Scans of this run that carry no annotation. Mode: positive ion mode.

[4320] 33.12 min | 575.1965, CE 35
| m/z | rel. int. |
|---|---|
| 163.0854 | 12 |
| 201.0751 | 9 |
| 237.0522 | 100 |
| 398.9542 | 5 |
| 530.8206 | 4 |
| 557.3080 | 11 |

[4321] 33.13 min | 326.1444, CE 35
| m/z | rel. int. |
|---|---|
| 231.0218 | 16 |
| 248.9568 | 11 |
| 268.2957 | 7 |
| 269.1863 | 22 |
| 273.0798 | 14 |
| 290.9255 | 100 |
| 307.2516 | 5 |

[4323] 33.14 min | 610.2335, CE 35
| m/z | rel. int. |
|---|---|
| 355.2905 | 8 |
| 400.7958 | 8 |
| 430.3469 | 12 |
| 448.3745 | 13 |
| 450.4447 | 9 |
| 508.3952 | 12 |
| 568.0238 | 11 |
| 575.0633 | 100 |
| 576.8178 | 18 |
| 591.2838 | 17 |

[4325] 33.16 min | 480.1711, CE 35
| m/z | rel. int. |
|---|---|
| 163.1340 | 41 |
| 426.0564 | 25 |
| 433.0572 | 37 |
| 440.4168 | 34 |
| 461.6796 | 39 |
| 462.5630 | 100 |
| 466.4685 | 24 |
| 468.5290 | 26 |
| 470.4706 | 25 |
| 471.1920 | 53 |

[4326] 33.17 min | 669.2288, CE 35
| m/z | rel. int. |
|---|---|
| 188.9227 | 33 |
| 206.0844 | 10 |
| 207.0657 | 100 |
| 501.1390 | 13 |

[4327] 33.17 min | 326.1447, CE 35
| m/z | rel. int. |
|---|---|
| 230.9113 | 16 |
| 248.9501 | 14 |
| 268.1546 | 8 |
| 269.2007 | 37 |
| 272.9256 | 13 |
| 290.8915 | 100 |
| 307.1355 | 9 |
| 308.2993 | 4 |

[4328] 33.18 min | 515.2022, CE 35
| m/z | rel. int. |
|---|---|
| 189.1107 | 16 |
| 207.0788 | 63 |
| 353.1859 | 15 |
| 365.2208 | 10 |
| 383.1127 | 9 |
| 464.1402 | 10 |
| 469.1832 | 15 |
| 479.3859 | 34 |
| 496.4398 | 32 |
| 497.2849 | 100 |

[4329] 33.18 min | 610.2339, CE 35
| m/z | rel. int. |
|---|---|
| 207.0896 | 8 |
| 415.2302 | 7 |
| 456.2908 | 14 |
| 528.6827 | 8 |
| 550.3676 | 6 |
| 573.6495 | 21 |
| 575.1790 | 100 |
| 585.7022 | 18 |
| 591.2822 | 15 |
| 592.0526 | 11 |

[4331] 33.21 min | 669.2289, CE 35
| m/z | rel. int. |
|---|---|
| 189.0798 | 20 |
| 206.9920 | 100 |
| 339.0487 | 12 |

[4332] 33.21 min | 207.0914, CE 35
| m/z | rel. int. |
|---|---|
| 188.9655 | 100 |

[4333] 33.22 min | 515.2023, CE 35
| m/z | rel. int. |
|---|---|
| 189.0574 | 22 |
| 207.1104 | 59 |
| 223.1522 | 6 |
| 348.9623 | 16 |
| 353.3086 | 8 |
| 399.3665 | 8 |
| 453.0432 | 7 |
| 471.2872 | 6 |
| 479.4080 | 6 |
| 497.3550 | 100 |

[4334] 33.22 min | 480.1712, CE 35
| m/z | rel. int. |
|---|---|
| 291.2291 | 43 |
| 325.8649 | 61 |
| 367.9727 | 43 |
| 389.3641 | 62 |
| 410.0911 | 58 |
| 436.1871 | 50 |
| 442.4398 | 36 |
| 462.0977 | 100 |
| 463.0146 | 83 |
| 470.9259 | 45 |

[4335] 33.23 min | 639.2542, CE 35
| m/z | rel. int. |
|---|---|
| 189.0356 | 37 |
| 206.9998 | 100 |

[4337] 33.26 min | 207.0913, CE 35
| m/z | rel. int. |
|---|---|
| 188.9803 | 100 |

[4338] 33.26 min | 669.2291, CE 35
| m/z | rel. int. |
|---|---|
| 189.0856 | 22 |
| 205.9439 | 5 |
| 207.1132 | 100 |
| 457.3638 | 4 |

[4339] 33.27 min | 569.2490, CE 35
| m/z | rel. int. |
|---|---|
| 189.0670 | 50 |
| 207.0351 | 100 |
| 550.4227 | 5 |

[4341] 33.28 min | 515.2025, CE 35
| m/z | rel. int. |
|---|---|
| 207.1482 | 100 |
| 231.1339 | 11 |
| 279.0977 | 22 |
| 297.1965 | 11 |
| 353.2561 | 29 |
| 397.2802 | 12 |
| 453.2115 | 25 |
| 468.9177 | 12 |
| 479.4480 | 19 |
| 497.3084 | 88 |

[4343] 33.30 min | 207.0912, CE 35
| m/z | rel. int. |
|---|---|
| 189.0000 | 100 |

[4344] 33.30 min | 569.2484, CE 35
| m/z | rel. int. |
|---|---|
| 188.9586 | 56 |
| 207.0190 | 100 |

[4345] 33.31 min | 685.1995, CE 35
| m/z | rel. int. |
|---|---|
| 207.0368 | 100 |
| 361.2613 | 12 |
| 491.2169 | 17 |
| 504.8240 | 13 |
| 534.6572 | 12 |
| 566.2896 | 24 |
| 590.2804 | 12 |
| 622.2527 | 17 |
| 649.2120 | 19 |
| 667.6486 | 63 |

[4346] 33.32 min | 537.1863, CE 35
| m/z | rel. int. |
|---|---|
| 189.0085 | 87 |
| 207.1306 | 100 |
| 357.1130 | 11 |
| 361.3315 | 16 |
| 397.2351 | 14 |
| 404.3292 | 11 |
| 495.3652 | 10 |
| 505.2527 | 17 |
| 519.0834 | 55 |
| 528.4712 | 13 |

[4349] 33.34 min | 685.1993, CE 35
| m/z | rel. int. |
|---|---|
| 207.0334 | 100 |
| 511.2920 | 10 |
| 565.6846 | 15 |
| 591.2872 | 31 |
| 609.1976 | 23 |
| 617.9774 | 10 |
| 620.9384 | 6 |
| 639.2883 | 7 |
| 666.4016 | 17 |
| 667.2224 | 21 |

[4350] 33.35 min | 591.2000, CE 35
| m/z | rel. int. |
|---|---|
| 189.0559 | 49 |
| 207.0352 | 100 |

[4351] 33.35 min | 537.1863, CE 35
| m/z | rel. int. |
|---|---|
| 189.0905 | 48 |
| 207.0535 | 100 |
| 333.2054 | 8 |
| 345.0970 | 12 |
| 361.2245 | 9 |
| 385.3934 | 7 |
| 407.3477 | 27 |
| 416.9316 | 9 |
| 461.1234 | 11 |
| 519.3597 | 68 |

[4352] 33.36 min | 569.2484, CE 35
| m/z | rel. int. |
|---|---|
| 189.0772 | 48 |
| 207.0080 | 100 |
| 550.6701 | 6 |

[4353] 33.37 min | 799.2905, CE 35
| m/z | rel. int. |
|---|---|
| 237.1516 | 48 |
| 575.0584 | 100 |
| 606.6212 | 6 |
| 756.2089 | 9 |
| 780.5485 | 5 |
| 781.5590 | 6 |
| 790.0697 | 6 |

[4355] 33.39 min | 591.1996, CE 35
| m/z | rel. int. |
|---|---|
| 188.9852 | 50 |
| 207.0506 | 100 |

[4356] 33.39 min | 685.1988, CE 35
| m/z | rel. int. |
|---|---|
| 207.0529 | 100 |
| 509.2334 | 7 |
| 511.4329 | 9 |
| 590.9661 | 10 |
| 604.4328 | 7 |
| 608.4661 | 7 |
| 609.4863 | 8 |
| 627.5689 | 8 |
| 667.3875 | 21 |
| 671.3800 | 7 |

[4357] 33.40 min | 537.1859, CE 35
| m/z | rel. int. |
|---|---|
| 189.0748 | 45 |
| 207.0904 | 100 |
| 357.2773 | 18 |
| 361.1075 | 30 |
| 373.0806 | 14 |
| 407.0229 | 17 |
| 421.0524 | 11 |
| 463.2063 | 12 |
| 501.1348 | 14 |
| 519.4065 | 69 |

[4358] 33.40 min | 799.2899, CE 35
| m/z | rel. int. |
|---|---|
| 237.0903 | 35 |
| 575.0601 | 100 |
| 654.3657 | 4 |
| 754.9349 | 5 |
| 764.1808 | 6 |
| 781.2648 | 17 |
| 785.1553 | 8 |

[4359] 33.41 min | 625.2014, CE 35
| m/z | rel. int. |
|---|---|
| 189.1775 | 40 |
| 207.0303 | 100 |
| 607.3386 | 5 |

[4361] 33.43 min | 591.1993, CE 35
| m/z | rel. int. |
|---|---|
| 189.0485 | 51 |
| 207.0268 | 100 |

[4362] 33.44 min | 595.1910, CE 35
| m/z | rel. int. |
|---|---|
| 189.0697 | 41 |
| 207.0653 | 100 |

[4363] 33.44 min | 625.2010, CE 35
| m/z | rel. int. |
|---|---|
| 189.1185 | 46 |
| 206.9955 | 100 |
| 419.1157 | 4 |

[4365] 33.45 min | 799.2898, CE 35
| m/z | rel. int. |
|---|---|
| 237.1282 | 53 |
| 575.1462 | 100 |
| 774.4724 | 13 |
| 781.7847 | 8 |

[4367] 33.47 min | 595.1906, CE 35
| m/z | rel. int. |
|---|---|
| 188.9694 | 45 |
| 206.1491 | 4 |
| 207.0280 | 100 |

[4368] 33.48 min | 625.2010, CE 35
| m/z | rel. int. |
|---|---|
| 189.0343 | 47 |
| 207.0816 | 100 |

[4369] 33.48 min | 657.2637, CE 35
| m/z | rel. int. |
|---|---|
| 189.0356 | 47 |
| 206.0866 | 7 |
| 207.0105 | 100 |
| 379.2659 | 5 |
| 397.1090 | 19 |
| 415.0758 | 21 |
| 639.0610 | 5 |

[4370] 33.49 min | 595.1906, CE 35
| m/z | rel. int. |
|---|---|
| 188.9837 | 45 |
| 190.0714 | 21 |
| 207.0229 | 100 |
| 208.1164 | 38 |

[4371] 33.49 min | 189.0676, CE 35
| m/z | rel. int. |
|---|---|
| 145.0544 | 11 |
| 146.9466 | 100 |

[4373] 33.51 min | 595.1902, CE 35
| m/z | rel. int. |
|---|---|
| 189.0395 | 49 |
| 206.9515 | 100 |

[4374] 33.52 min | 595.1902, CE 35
| m/z | rel. int. |
|---|---|
| 188.9827 | 36 |
| 190.0879 | 25 |
| 207.0514 | 100 |
| 208.0512 | 48 |

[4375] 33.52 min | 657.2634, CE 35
| m/z | rel. int. |
|---|---|
| 189.0717 | 45 |
| 205.9880 | 4 |
| 207.0009 | 100 |
| 378.9875 | 8 |
| 397.1543 | 17 |
| 415.0470 | 15 |
| 451.3278 | 5 |
| 639.4467 | 5 |

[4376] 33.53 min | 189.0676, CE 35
| m/z | rel. int. |
|---|---|
| 145.0297 | 10 |
| 146.8844 | 100 |

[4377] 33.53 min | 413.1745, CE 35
| m/z | rel. int. |
|---|---|
| 189.0091 | 40 |
| 207.0664 | 100 |
| 394.2253 | 7 |
| 395.2274 | 14 |

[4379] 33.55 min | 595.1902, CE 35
| m/z | rel. int. |
|---|---|
| 189.0643 | 55 |
| 190.0977 | 21 |
| 207.0800 | 100 |
| 208.0702 | 42 |
| 458.0706 | 5 |
| 578.2663 | 13 |

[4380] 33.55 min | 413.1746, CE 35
| m/z | rel. int. |
|---|---|
| 189.0997 | 31 |
| 206.9978 | 100 |
| 395.3100 | 14 |

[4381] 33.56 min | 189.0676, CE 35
| m/z | rel. int. |
|---|---|
| 145.0569 | 10 |
| 146.9408 | 100 |

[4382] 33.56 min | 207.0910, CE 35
| m/z | rel. int. |
|---|---|
| 189.0972 | 8 |
| 190.0080 | 100 |

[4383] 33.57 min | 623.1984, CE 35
| m/z | rel. int. |
|---|---|
| 207.1202 | 6 |
| 237.0490 | 11 |
| 255.0277 | 100 |
| 416.7137 | 7 |

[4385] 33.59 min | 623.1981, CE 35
| m/z | rel. int. |
|---|---|
| 207.0538 | 6 |
| 237.0756 | 7 |
| 254.9866 | 100 |

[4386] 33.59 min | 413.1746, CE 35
| m/z | rel. int. |
|---|---|
| 189.0303 | 37 |
| 207.1000 | 100 |
| 394.1101 | 6 |
| 395.3035 | 14 |

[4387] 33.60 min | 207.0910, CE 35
| m/z | rel. int. |
|---|---|
| 190.0137 | 100 |

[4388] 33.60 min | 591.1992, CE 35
| m/z | rel. int. |
|---|---|
| 189.0732 | 46 |
| 190.0175 | 25 |
| 207.0313 | 100 |
| 207.9902 | 52 |
| 326.0767 | 4 |
| 344.2308 | 6 |
| 462.3423 | 4 |
| 574.2270 | 5 |

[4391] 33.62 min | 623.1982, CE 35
| m/z | rel. int. |
|---|---|
| 237.0290 | 7 |
| 255.0921 | 100 |
| 416.2701 | 5 |
| 416.9729 | 5 |

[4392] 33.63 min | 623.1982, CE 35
| m/z | rel. int. |
|---|---|
| 237.0949 | 7 |
| 238.0803 | 7 |
| 255.0717 | 100 |
| 256.1152 | 55 |
| 416.9366 | 12 |
| 417.7371 | 8 |

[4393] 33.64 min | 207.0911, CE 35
| m/z | rel. int. |
|---|---|
| 188.9866 | 21 |
| 189.9856 | 100 |

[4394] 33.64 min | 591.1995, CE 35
| m/z | rel. int. |
|---|---|
| 189.0794 | 46 |
| 190.0887 | 23 |
| 207.0061 | 100 |
| 208.1101 | 69 |
| 344.1097 | 6 |

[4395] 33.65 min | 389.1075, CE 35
| m/z | rel. int. |
|---|---|
| 219.1132 | 18 |
| 230.8279 | 33 |
| 253.9609 | 21 |
| 301.0049 | 29 |
| 350.7303 | 29 |
| 356.6721 | 34 |
| 367.8233 | 34 |
| 371.2214 | 100 |
| 378.2208 | 23 |
| 379.7186 | 34 |

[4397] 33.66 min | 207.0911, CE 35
| m/z | rel. int. |
|---|---|
| 188.9767 | 100 |

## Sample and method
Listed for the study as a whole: Petroselinum crispum, blank sample
Instrument: LTQ-FT (Thermo Fisher Scientific)
Run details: treatment: cultivation shelf grown, 15N labeled; organism: Petroselinum crispum; cultivar: Paramount
Title: LC-MS analysis of parsley
